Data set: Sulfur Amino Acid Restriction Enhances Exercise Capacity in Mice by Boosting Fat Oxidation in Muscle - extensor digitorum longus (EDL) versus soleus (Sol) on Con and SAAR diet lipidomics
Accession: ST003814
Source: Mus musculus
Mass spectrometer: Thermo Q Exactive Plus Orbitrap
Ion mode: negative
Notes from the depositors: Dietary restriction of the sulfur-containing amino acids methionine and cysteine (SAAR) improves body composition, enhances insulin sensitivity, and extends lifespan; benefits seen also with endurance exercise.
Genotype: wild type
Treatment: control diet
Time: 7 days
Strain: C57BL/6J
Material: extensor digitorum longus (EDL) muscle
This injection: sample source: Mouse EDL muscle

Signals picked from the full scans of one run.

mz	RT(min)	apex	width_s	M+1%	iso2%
740.661	15.36	3.7e6	49	-	-
856.548	15.36	3.3e6	14	54	-
896.638	15.36	1.4e6	11	58	18
780.554	15.36	1.1e6	10	51	14
621.474	15.36	1.0e6	18	-	-
746.347	15.38	1.6e6	8	39	-
750.545	15.41	1.3e7	11	50	13
465.467	15.41	1.8e6	11	32	-
744.556	15.45	9.8e6	11	46	12
605.479	15.45	1.5e6	10	42	-
800.560	15.45	1.4e6	11	46	-
678.529	15.48	3.6e6	11	39	9
872.639	15.48	2.8e6	12	52	16
624.558	15.50	2.8e8	10	42	10
627.532	15.50	5.6e7	15	41	9
600.513	15.50	5.0e7	15	40	32
564.537	15.50	2.4e7	10	42	8
724.520	15.50	6.8e6	11	53	-
610.542	15.50	4.5e6	10	39	11
714.544	15.50	1.5e6	11	45	13
820.776	15.50	1.3e6	11	60	21
848.808	15.50	1.1e6	11	66	19
624.058	15.52	1.7e6	12	-	-
704.551	15.52	1.0e6	19	48	-
776.560	15.55	2.8e7	12	49	15
794.570	15.55	5.3e6	12	52	14
699.604	15.55	2.7e6	11	50	-
858.563	15.55	2.0e6	12	-	-
723.521	15.55	1.5e6	10	-	-
675.521	15.59	1.9e6	7	51	13
866.673	15.62	1.5e6	12	58	15
842.630	15.66	1.8e6	7	53	32
779.575	15.66	1.6e6	12	30	7
735.582	15.68	2.9e7	15	50	37
719.587	15.68	8.3e6	11	46	34
818.570	15.68	7.1e6	8	54	17
421.227	15.68	4.1e6	11	21	5
601.462	15.68	3.1e6	7	36	31
311.169	15.68	2.9e6	10	21	-
325.185	15.68	2.8e6	8	21	-
625.506	15.68	2.4e6	11	47	-
770.571	15.68	2.4e6	10	50	15
339.200	15.68	2.0e6	10	20	9
265.148	15.68	1.8e6	10	15	-
297.153	15.68	1.5e6	8	21	16
645.468	15.68	1.2e6	7	42	27
672.488	15.68	1.0e6	10	37	-
691.556	15.68	1.0e6	12	45	33
702.580	15.68	1.0e6	12	46	-
702.546	15.71	5.4e6	8	46	-
715.615	15.71	5.1e6	17	46	39
821.632	15.71	3.6e6	7	45	51
788.560	15.71	3.1e6	8	50	12
762.601	15.73	3.4e7	19	50	13
845.677	15.73	2.2e7	10	51	13
746.606	15.73	1.1e7	15	50	13
381.374	15.73	3.7e6	11	25	-
844.587	15.73	3.6e6	8	52	14
848.651	15.73	2.7e6	12	58	24
726.638	15.73	1.9e6	15	-	-
927.679	15.73	1.8e6	10	58	16
718.575	15.73	1.6e6	14	-	-
742.632	15.75	5.5e6	22	-	-
641.548	15.75	3.1e6	15	42	11
614.529	15.75	2.4e6	15	38	31
626.574	15.75	2.2e6	7	44	10
629.549	15.75	1.7e6	6	32	-
705.678	15.75	1.4e6	8	55	13
847.647	15.78	2.5e6	13	-	-
871.691	15.80	3.4e7	11	55	16
834.624	15.80	5.8e6	10	52	40
861.642	15.80	2.9e6	11	52	19
953.694	15.80	2.5e6	11	55	17
859.589	15.80	2.4e6	32	-	-
940.671	15.80	1.0e6	11	54	17
858.669	15.82	1.2e7	10	53	16
798.645	15.82	3.6e6	10	50	17
738.346	15.85	2.2e6	11	37	9
623.574	15.87	1.5e7	11	40	9
626.548	15.87	3.7e6	10	40	9
599.529	15.87	1.6e6	11	38	28
728.561	15.89	3.3e7	10	46	12
699.522	15.89	2.0e7	10	49	-
638.573	15.89	6.4e6	14	40	11
884.683	15.89	2.3e6	13	57	-
810.563	15.89	2.2e6	11	44	12
675.477	15.89	1.0e6	11	48	33
825.604	15.92	3.4e6	10	59	20
751.575	15.92	2.3e6	38	46	-
651.521	15.94	6.5e6	11	41	10
675.522	15.94	1.6e6	10	48	-
778.575	15.96	3.8e6	10	52	20
874.660	15.99	2.0e6	21	53	18
675.667	15.99	1.5e6	10	50	12
725.537	16.01	4.8e6	10	48	-
847.691	16.01	1.4e6	11	52	13
842.674	16.03	3.6e6	10	52	15
818.628	16.03	1.5e6	10	52	38
836.641	16.06	1.3e6	10	66	41
868.689	16.08	8.3e6	10	55	17
802.576	16.08	7.3e6	10	53	-
677.537	16.08	5.8e6	11	45	11
701.537	16.08	5.6e6	8	48	12
493.499	16.08	1.8e6	11	37	6
874.709	16.08	1.2e6	10	30	-
859.692	16.10	6.7e6	11	69	30
844.645	16.10	3.2e6	11	71	48
707.668	16.10	2.0e6	13	48	13
871.663	16.10	1.2e6	8	-	-
772.587	16.13	1.3e6	11	51	13
395.390	16.17	5.5e6	10	28	5
872.685	16.17	3.7e6	10	46	12
848.640	16.17	1.8e6	11	53	35
812.661	16.17	1.1e6	10	53	14
727.637	16.24	1.3e7	13	49	12
730.612	16.24	2.4e6	13	47	13
655.564	16.24	1.8e6	10	45	12
804.589	16.24	1.5e6	20	50	-
628.546	16.24	1.2e6	10	50	37
627.522	16.27	1.2e7	10	38	9
652.589	16.27	7.2e6	8	45	-
671.529	16.27	2.3e6	8	44	9
603.477	16.27	1.9e6	10	38	37
703.592	16.27	1.4e6	13	47	35
674.504	16.27	1.3e6	10	43	12
507.515	16.27	1.1e6	34	41	9
856.689	16.38	1.8e6	8	49	16
629.493	16.38	1.6e6	10	42	31
697.545	16.38	1.6e6	8	40	10
653.537	16.41	1.5e7	10	42	9
776.418	16.41	1.0e6	10	42	12
849.663	16.43	2.2e6	11	55	44
955.710	16.43	1.7e6	10	59	20
678.605	16.43	1.7e6	13	47	11
876.680	16.43	1.1e6	13	61	16
873.708	16.45	1.9e7	11	56	17
683.527	16.48	2.8e6	11	46	-
654.604	16.48	1.4e6	11	41	9
886.699	16.50	2.5e7	10	56	18
862.655	16.50	9.4e6	11	55	44
826.677	16.50	6.5e6	10	55	16
889.672	16.50	4.3e6	10	51	17
968.702	16.50	2.3e6	11	59	19
707.596	16.52	1.7e6	8	49	12
704.621	16.55	6.4e6	11	50	12
766.377	16.57	6.1e6	13	37	9
679.553	16.57	5.4e6	13	39	11
409.405	16.57	2.6e6	11	30	5
769.351	16.57	1.8e6	13	35	10
756.592	16.57	1.1e6	11	41	24
651.605	16.59	6.5e6	11	43	10
727.553	16.59	6.1e6	8	51	-
666.605	16.59	1.1e6	8	49	11
703.553	16.64	1.2e7	8	47	12
717.714	16.66	1.1e6	10	56	-
870.705	16.69	1.6e7	10	57	16
846.660	16.69	6.1e6	11	56	41
902.685	16.69	1.7e6	11	62	17
952.708	16.69	1.4e6	11	60	20
810.680	16.69	1.1e6	11	55	19
873.678	16.71	2.3e6	10	57	15
889.718	16.73	1.3e6	10	30	-
864.671	16.73	1.1e6	8	65	48
729.568	16.76	1.3e6	10	53	13
692.621	16.78	1.7e6	15	47	11
683.196	16.80	1.1e6	11	38	63
535.546	16.85	1.1e6	35	45	9
755.668	16.87	1.7e6	13	55	15
680.621	16.92	2.0e7	10	48	12
656.576	16.92	2.3e6	10	48	33
620.599	16.92	1.3e6	10	47	9
423.421	16.94	2.7e6	10	31	5
682.592	16.97	4.6e6	8	-	-
683.596	16.97	4.3e6	11	48	19
655.553	16.97	3.0e6	11	33	7
706.636	16.99	4.0e7	10	50	13
709.611	16.99	4.8e6	10	45	12
646.614	16.99	2.3e6	10	48	11
681.569	17.06	1.9e6	11	24	-
804.449	17.06	1.1e6	11	45	11
917.708	17.11	1.4e6	14	64	-
711.558	17.15	1.0e6	10	55	15
794.409	17.22	9.4e6	13	39	11
797.382	17.22	1.9e6	10	38	11
697.611	17.22	1.5e6	8	46	-
670.592	17.22	1.4e6	8	44	38
694.637	17.25	1.3e7	10	47	12
745.455	17.25	1.6e6	8	61	24
437.436	17.29	2.5e6	15	27	5
943.725	17.29	2.1e6	14	66	-
930.717	17.32	3.3e6	11	57	20
828.650	17.41	1.6e6	10	52	19
623.610	17.41	1.1e6	8	39	-
969.740	17.48	1.7e6	15	65	-
919.724	17.50	2.6e6	13	60	-
708.652	17.53	2.5e7	10	48	12
711.626	17.53	2.1e6	10	48	14
684.608	17.53	1.9e6	8	54	36
648.629	17.53	1.3e6	10	42	12
683.584	17.60	2.1e6	8	33	8
945.740	17.62	5.0e6	14	67	-
451.452	17.64	1.7e6	11	28	5
743.632	17.69	2.2e7	116	50	13
759.626	17.71	4.4e7	109	52	14
739.658	17.71	6.7e6	113	47	14
724.666	17.71	1.5e6	114	23	-
971.756	17.76	4.7e6	13	63	-
723.663	17.78	3.1e6	114	-	-
947.711	17.78	1.1e6	11	87	59
741.616	17.78	1.0e6	113	-	-
822.440	17.81	1.3e7	11	42	11
722.668	17.81	2.1e6	10	-	-
825.413	17.81	1.1e6	13	41	12
795.629	17.88	4.1e6	8	59	17
921.740	17.88	1.8e6	14	58	16
465.468	17.92	1.7e6	15	32	7
947.756	17.97	5.2e6	13	65	19
950.730	18.04	1.0e6	14	65	33
973.772	18.06	5.3e6	11	61	23
949.726	18.06	1.0e6	14	-	-
479.484	18.23	1.1e6	10	32	-
850.472	18.34	1.0e7	11	44	12
853.444	18.34	1.2e6	11	44	13
493.499	18.48	1.3e6	15	38	-
665.501	18.57	1.1e6	10	49	16
794.622	18.62	4.2e6	10	52	15
793.614	18.62	1.4e6	8	-	-
878.503	18.81	7.6e6	13	45	13
862.788	18.85	1.1e6	10	59	21
521.530	18.97	1.0e6	15	-	-
906.534	19.23	3.9e6	11	45	15
911.691	19.25	1.4e6	11	71	47
861.676	19.30	2.3e6	10	68	35
887.691	19.39	3.2e6	10	60	44
913.707	19.48	2.8e6	11	69	50
863.691	19.57	1.2e6	8	59	44
889.707	19.67	2.5e6	10	59	43
864.577	19.71	2.5e6	6	56	-
790.539	19.71	1.9e6	6	50	-
939.766	19.78	1.0e6	10	64	21
915.722	19.81	2.9e6	11	70	51
242.176	19.95	1.1e6	48	15	-
891.722	19.99	1.6e6	11	63	44
465.307	20.04	1.8e6	41	27	-
941.782	20.09	1.0e6	11	60	22
917.738	20.13	3.0e6	13	66	47
893.738	20.32	1.6e6	11	64	47
919.753	20.44	2.6e6	13	71	49
946.772	20.51	1.1e6	13	61	26
